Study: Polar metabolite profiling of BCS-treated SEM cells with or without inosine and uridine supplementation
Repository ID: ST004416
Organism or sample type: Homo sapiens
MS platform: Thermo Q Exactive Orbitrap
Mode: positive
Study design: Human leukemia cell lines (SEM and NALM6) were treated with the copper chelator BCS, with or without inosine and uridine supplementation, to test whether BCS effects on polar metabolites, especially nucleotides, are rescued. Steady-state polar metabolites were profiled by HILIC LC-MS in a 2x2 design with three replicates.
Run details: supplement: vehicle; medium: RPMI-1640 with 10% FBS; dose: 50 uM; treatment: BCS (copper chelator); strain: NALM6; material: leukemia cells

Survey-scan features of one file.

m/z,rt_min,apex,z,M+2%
446.094,12.24,2.5e5,-,-
409.058,12.24,8.7e4,-,-
411.057,12.24,4.3e4,-,-
168.066,12.24,4.2e4,-,-
621.693,12.26,2.2e5,-,-
536.007,12.26,8.0e4,-,-
445.098,12.26,6.8e4,-,-
451.049,12.26,6.4e4,-,-
118.090,12.26,4.5e4,-,-
156.991,12.26,4.2e4,-,-
164.091,12.28,7.1e4,-,-
142.050,12.28,4.3e4,-,-
339.055,12.30,2.0e5,-,-
164.085,12.30,1.7e5,-,-
237.169,12.30,4.2e4,-,-
70.065,12.32,1.0e5,-,-
377.011,12.32,5.7e4,-,-
469.096,12.32,4.7e4,-,-
256.263,12.32,4.6e4,-,-
99.055,12.32,4.2e4,-,-
386.092,12.34,6.4e4,-,-
502.243,12.34,4.5e4,-,-
115.087,12.36,4.2e5,-,-
621.317,12.36,3.6e5,-,-
933.778,12.36,1.1e5,-,-
988.351,12.36,8.7e4,-,-
988.940,12.36,5.2e4,-,-
120.102,12.36,4.7e4,-,-
367.005,12.36,4.7e4,-,-
988.764,12.38,1.6e5,-,-
933.667,12.38,9.9e4,-,-
470.114,12.40,6.2e4,-,-
988.470,12.42,1.4e5,-,-
380.082,12.42,9.2e4,-,-
405.009,12.42,4.8e4,-,-
96.044,12.42,4.4e4,-,-
598.067,12.42,4.4e4,-,-
118.090,12.42,4.1e4,-,-
363.055,12.44,2.3e5,-,-
621.067,12.44,1.2e5,-,-
643.935,12.44,5.5e4,-,-
385.037,12.46,1.8e5,-,-
442.085,12.46,1.6e5,-,-
563.977,12.46,1.5e5,1,-
243.158,12.46,1.4e5,-,-
401.011,12.46,8.2e4,-,-
621.943,12.46,7.9e4,-,-
158.081,12.46,6.4e4,-,-
368.082,12.48,1.0e5,-,-
665.916,12.48,4.6e4,-,-
752.513,12.48,4.6e4,-,-
142.050,12.48,4.1e4,-,-
305.268,12.48,4.1e4,-,-
545.965,12.50,5.7e5,1,17
586.993,12.50,3.6e5,1,18
988.587,12.50,1.7e5,-,-
562.993,12.50,1.3e5,-,-
988.882,12.50,9.0e4,-,-
345.044,12.50,5.1e4,-,-
377.118,12.52,1.3e5,-,-
933.834,12.52,1.2e5,-,-
399.100,12.52,8.7e4,-,-
118.091,12.52,4.2e4,-,-
426.368,12.52,4.1e4,-,-
347.072,12.54,2.4e5,-,-
567.946,12.54,9.7e4,-,-
351.055,12.54,6.6e4,-,-
369.053,12.54,5.7e4,-,-
172.024,12.54,4.2e4,-,-
933.778,12.56,1.1e5,-,-
189.135,12.56,5.3e4,-,-
267.083,12.56,4.5e4,-,-
989.001,12.58,9.7e4,-,-
373.037,12.58,5.9e4,-,-
988.528,12.60,1.4e5,-,-
933.999,12.60,9.2e4,-,-
520.105,12.60,7.9e4,-,-
222.149,12.60,4.7e4,-,-
455.081,12.64,1.4e5,-,-
988.941,12.64,9.9e4,-,-
988.647,12.66,2.1e5,-,-
988.705,12.66,1.9e5,-,-
933.611,12.66,1.0e5,-,-
396.199,12.66,4.0e4,-,-
158.118,12.68,5.2e4,-,-
988.410,12.70,8.9e4,-,-
618.323,12.72,7.4e4,-,-
256.263,12.72,4.2e4,-,-
490.971,12.74,5.6e4,-,-
371.021,12.76,5.7e5,1,-
331.029,12.76,2.0e5,-,-
393.003,12.76,1.1e5,-,-
356.082,12.76,6.8e4,-,-
172.982,12.76,6.5e4,-,-
933.724,12.76,6.1e4,-,-
97.991,12.76,4.5e4,-,-
161.128,12.78,8.4e5,1,-
386.995,12.78,1.2e5,-,-
348.056,12.78,6.0e4,-,-
256.100,12.78,4.8e4,-,-
144.102,12.82,2.8e5,-,-
250.988,12.84,4.3e4,-,-
247.165,12.86,7.9e4,-,-
617.822,12.88,8.5e4,-,-
100.039,12.88,4.6e4,-,-
255.097,12.90,3.1e5,-,-
988.881,12.90,5.1e4,-,-
368.315,12.90,4.4e4,-,-
468.389,12.90,4.1e4,-,-
175.144,12.92,6.2e4,-,-
170.081,12.92,4.3e4,-,-
118.091,12.92,4.2e4,-,-
337.329,12.94,4.6e4,-,-
234.982,12.96,9.9e4,-,-
142.948,12.96,5.1e4,-,-
933.835,12.98,8.4e4,-,-
338.071,12.98,6.7e4,-,-
659.748,12.98,5.2e4,-,-
343.027,12.98,5.0e4,-,-
277.179,13.00,4.2e4,-,-
988.527,13.02,1.1e5,-,-
988.765,13.02,7.9e4,-,-
365.105,13.02,5.3e4,-,-
396.199,13.02,4.2e4,-,-
118.089,13.04,1.3e5,-,-
127.061,13.04,5.2e4,-,-
118.091,13.04,4.5e4,-,-
156.991,13.04,4.1e4,-,-
339.055,13.06,1.5e5,-,-
75.100,13.06,4.3e4,-,-
244.154,13.06,4.3e4,-,-
266.172,13.08,7.0e4,-,-
361.037,13.10,3.1e5,-,-
367.093,13.10,6.5e4,-,-
157.074,13.10,5.9e4,-,-
246.181,13.12,7.9e5,-,-
163.148,13.12,4.3e4,-,-
994.106,13.12,4.3e4,-,-
280.100,13.12,4.2e4,-,-
380.129,13.14,1.4e5,-,-
276.071,13.14,1.3e5,-,-
212.055,13.14,6.8e4,-,-
441.134,13.14,5.4e4,-,-
425.140,13.14,4.8e4,-,-
618.323,13.14,4.2e4,-,-
136.076,13.14,4.1e4,-,-
347.072,13.16,5.3e5,1,-
304.066,13.16,4.4e5,1,-
665.128,13.16,3.0e5,1,-
366.040,13.16,2.1e5,-,-
555.146,13.16,1.3e5,1,-
367.134,13.16,1.1e5,-,-
369.053,13.16,1.1e5,-,-
194.045,13.16,9.8e4,-,-
258.060,13.16,7.3e4,-,-
362.029,13.16,7.3e4,-,-
443.304,13.16,6.0e4,-,-
186.149,13.16,4.5e4,-,-
714.892,13.18,1.5e5,-,-
286.055,13.18,1.2e5,-,-
464.007,13.18,9.8e4,-,-
779.791,13.18,6.1e4,-,-
715.059,13.18,5.5e4,-,-
714.642,13.20,1.9e5,-,-
247.184,13.20,9.7e4,-,-
388.022,13.20,4.8e4,-,-
714.809,13.22,1.8e5,-,-
779.427,13.22,9.5e4,-,-
250.051,13.22,5.6e4,-,-
137.071,13.24,5.9e4,-,-
232.093,13.24,5.2e4,-,-
274.274,13.24,5.1e4,-,-
199.169,13.24,4.2e4,-,-
138.076,13.26,4.4e4,-,-
659.824,13.28,7.6e4,-,-
779.700,13.30,1.2e5,-,-
779.518,13.30,1.0e5,-,-
459.074,13.30,4.4e4,-,-
659.901,13.32,1.1e5,-,-
659.670,13.32,7.1e4,-,-
714.558,13.34,2.0e5,-,-
714.474,13.34,1.1e5,2,-
659.747,13.34,8.2e4,-,-
779.882,13.36,6.5e4,-,-
99.055,13.36,4.1e4,-,-
348.056,13.36,4.0e4,-,-
779.609,13.40,1.1e5,-,-
419.081,13.40,9.6e4,-,-
129.102,13.44,2.1e5,-,-
714.725,13.44,2.0e5,-,-
119.086,13.44,2.0e5,-,-
169.095,13.44,1.3e5,-,-
154.130,13.44,7.1e4,-,-
857.568,13.44,4.4e4,-,-
177.109,13.48,1.1e5,-,-
199.091,13.48,7.3e4,-,-
277.179,13.48,4.4e4,-,-
136.100,13.50,1.1e5,-,-
90.095,13.50,1.1e5,-,-
84.081,13.52,2.1e5,-,-
154.124,13.52,2.0e5,-,-
160.181,13.52,4.6e4,-,-
139.075,13.52,4.3e4,-,-
191.077,13.54,1.0e5,-,-
171.186,13.54,8.2e4,-,-
659.670,13.56,6.6e4,-,-
244.023,13.72,4.8e4,-,-
393.004,13.76,8.1e4,-,-
386.995,13.76,5.7e4,-,-
250.178,13.76,4.8e4,-,-
396.077,13.76,4.3e4,-,-
366.066,13.78,4.9e5,1,-
371.196,13.78,5.0e4,-,-
371.021,13.80,2.3e5,-,-
100.076,13.80,4.9e4,-,-
70.065,13.82,2.5e5,-,-
349.040,13.82,1.6e5,-,-
659.900,13.82,5.9e4,-,-
752.513,13.82,4.7e4,-,-
174.998,13.82,4.5e4,-,-
244.933,13.82,4.3e4,-,-
558.986,13.82,4.2e4,-,-
432.280,13.84,5.4e4,-,-
401.032,13.84,4.9e4,-,-
175.111,13.86,5.9e5,-,-
621.943,13.86,7.2e4,-,-
281.029,13.86,5.4e4,-,-
621.067,13.88,1.0e5,-,-
175.099,13.88,9.0e4,-,-
186.149,13.88,5.0e4,-,-
396.915,13.88,4.9e4,-,-
706.080,13.90,9.1e4,-,-
714.809,13.90,8.2e4,-,-
621.192,13.92,2.9e5,-,-
706.225,13.92,9.1e4,-,-
120.102,13.92,7.6e4,-,-
560.109,13.92,7.1e4,-,-
180.894,13.92,5.4e4,-,-
112.076,13.92,4.5e4,-,-
227.128,13.92,4.1e4,-,-
192.138,13.92,4.0e4,-,-
993.906,13.94,7.4e4,-,-
618.198,13.94,6.7e4,-,-
137.046,13.94,6.4e4,-,-
440.943,13.94,5.8e4,-,-
476.306,13.94,5.0e4,-,-
151.050,13.94,4.2e4,-,-
827.922,13.96,1.6e5,-,-
224.979,13.96,5.1e4,-,-
288.195,13.96,4.9e4,-,-
712.506,13.96,4.6e4,-,-
827.755,13.97,6.8e4,-,-
175.179,13.99,4.1e5,-,-
175.060,13.99,2.4e5,-,-
73.063,13.99,1.3e5,-,-
386.206,13.99,1.2e5,-,-
428.036,13.99,7.3e4,-,-
131.129,13.99,6.3e4,-,-
393.194,13.99,5.4e4,-,-
219.174,13.99,5.3e4,-,-
189.196,13.99,4.8e4,-,-
368.315,13.99,4.4e4,-,-
175.129,14.01,4.0e5,-,-
175.134,14.01,1.4e5,-,-
238.115,14.01,1.2e5,-,-
87.079,14.01,9.9e4,-,-
371.212,14.01,8.3e4,-,-
241.065,14.01,6.8e4,-,-
175.125,14.03,8.6e5,-,-
175.111,14.03,7.9e5,-,-
175.105,14.03,1.7e5,-,-
712.079,14.03,1.5e5,-,-
185.134,14.03,1.1e5,-,-
179.090,14.03,9.6e4,-,-
317.050,14.03,8.9e4,-,-
235.057,14.03,6.5e4,-,-
259.075,14.03,4.1e4,-,-
130.097,14.05,8.8e5,1,-
70.065,14.05,6.5e5,-,-
185.119,14.05,1.4e5,-,-
160.181,14.05,1.0e5,-,-
710.650,14.05,7.3e4,-,-
186.134,14.05,7.0e4,-,-
331.002,14.05,5.9e4,-,-
141.029,14.05,4.4e4,-,-
157.173,14.05,4.0e4,-,-
167.104,14.07,1.6e5,-,-
828.591,14.07,1.4e5,-,-
207.109,14.07,1.3e5,-,-
75.075,14.07,1.0e5,-,-
349.230,14.07,8.7e4,-,-
185.059,14.07,8.7e4,-,-
295.068,14.07,8.6e4,-,-
185.192,14.07,5.8e4,-,-
339.032,14.07,5.5e4,-,-
122.084,14.07,5.5e4,-,-
251.046,14.07,4.8e4,-,-
242.211,14.07,4.4e4,-,-
256.227,14.07,4.2e4,-,-
272.185,14.07,4.1e4,-,-
253.096,14.09,1.7e5,-,-
185.136,14.09,1.7e5,-,-
138.105,14.09,1.4e5,-,-
712.363,14.09,1.0e5,-,-
74.023,14.09,9.8e4,-,-
213.075,14.09,9.4e4,-,-
172.170,14.09,4.6e4,-,-
520.333,14.09,4.6e4,-,-
219.083,14.11,3.4e5,-,-
184.130,14.11,2.9e5,-,-
828.423,14.11,2.2e5,-,-
175.131,14.11,1.8e5,-,-
621.694,14.11,1.6e5,-,-
118.088,14.11,1.2e5,-,-
140.143,14.11,1.2e5,-,-
219.109,14.11,9.9e4,-,-
118.090,14.11,7.0e4,-,-
237.081,14.11,5.9e4,-,-
760.582,14.11,4.9e4,-,-
184.124,14.13,8.3e5,-,-
175.181,14.13,5.0e5,-,-
177.123,14.13,4.3e5,-,-
187.132,14.13,1.0e5,-,-
617.822,14.13,9.9e4,-,-
714.643,14.13,7.7e4,-,-
229.091,14.13,4.9e4,-,-
258.170,14.13,4.5e4,-,-
179.107,14.13,4.2e4,-,-
175.141,14.15,1.1e5,-,-
114.102,14.15,5.4e4,-,-
246.181,14.15,4.7e4,-,-
175.111,14.17,8.2e5,-,-
175.055,14.17,2.7e5,-,-
112.112,14.17,5.8e4,-,-
994.106,14.17,4.8e4,-,-
203.223,14.17,4.5e4,-,-
305.268,14.17,4.4e4,-,-
185.119,14.19,1.4e5,-,-
177.126,14.19,1.4e5,-,-
175.095,14.19,1.1e5,-,-
75.075,14.19,1.0e5,-,-
185.061,14.19,5.6e4,-,-
468.389,14.19,4.8e4,-,-
252.163,14.19,4.7e4,-,-
159.157,14.19,4.6e4,-,-
137.096,14.19,4.5e4,-,-
175.112,14.21,7.7e5,-,-
157.108,14.21,1.9e5,-,-
185.120,14.21,1.1e5,-,-
274.274,14.23,4.8e4,-,-
151.050,14.23,4.5e4,-,-
539.993,14.25,5.0e4,-,-
158.118,14.25,4.2e4,-,-
310.310,14.27,5.7e4,-,-
827.755,14.27,4.6e4,-,-
189.196,14.27,4.5e4,-,-
270.148,14.29,2.0e5,-,-
185.136,14.29,1.0e5,-,-
424.363,14.29,4.3e4,-,-
175.135,14.31,8.8e4,-,-
828.088,14.33,2.0e5,-,-
432.280,14.35,4.5e4,-,-
144.102,14.35,4.2e4,-,-
237.169,14.35,4.2e4,-,-
175.113,14.39,3.5e5,-,-
710.649,14.39,8.1e4,-,-
189.135,14.45,3.5e5,-,-
234.149,14.45,4.1e4,-,-
526.104,14.49,6.2e4,-,-
119.085,14.53,1.6e5,-,-
993.304,14.53,4.2e4,-,-
118.065,14.55,4.2e4,-,-
712.219,14.61,6.6e4,-,-
118.090,14.61,4.7e4,-,-
160.076,14.63,1.6e5,-,-
175.183,14.65,6.9e4,-,-
137.046,14.67,4.5e4,-,-
827.754,14.69,6.1e4,-,-
119.085,14.73,1.8e5,-,-
712.363,14.73,4.5e4,-,-
618.072,14.83,5.3e4,-,-
175.057,14.85,4.2e4,-,-
714.725,14.87,4.4e4,-,-
119.085,14.89,1.8e5,-,-
391.960,14.89,4.6e4,-,-
712.076,14.93,4.8e4,-,-
993.908,14.95,4.3e4,-,-
618.198,14.99,4.7e4,-,-
617.821,15.01,4.6e4,-,-
709.647,15.03,1.1e5,-,-
456.938,15.05,1.7e5,-,-
166.071,15.07,5.2e4,-,-
430.000,15.09,4.8e5,1,8
554.905,15.09,6.9e4,-,-
434.956,15.11,2.9e5,-,-
450.930,15.11,2.0e5,1,16
119.085,15.13,1.8e5,-,-
147.076,15.17,1.0e5,-,-
435.959,15.17,4.2e4,-,-
618.198,15.31,5.6e4,-,-
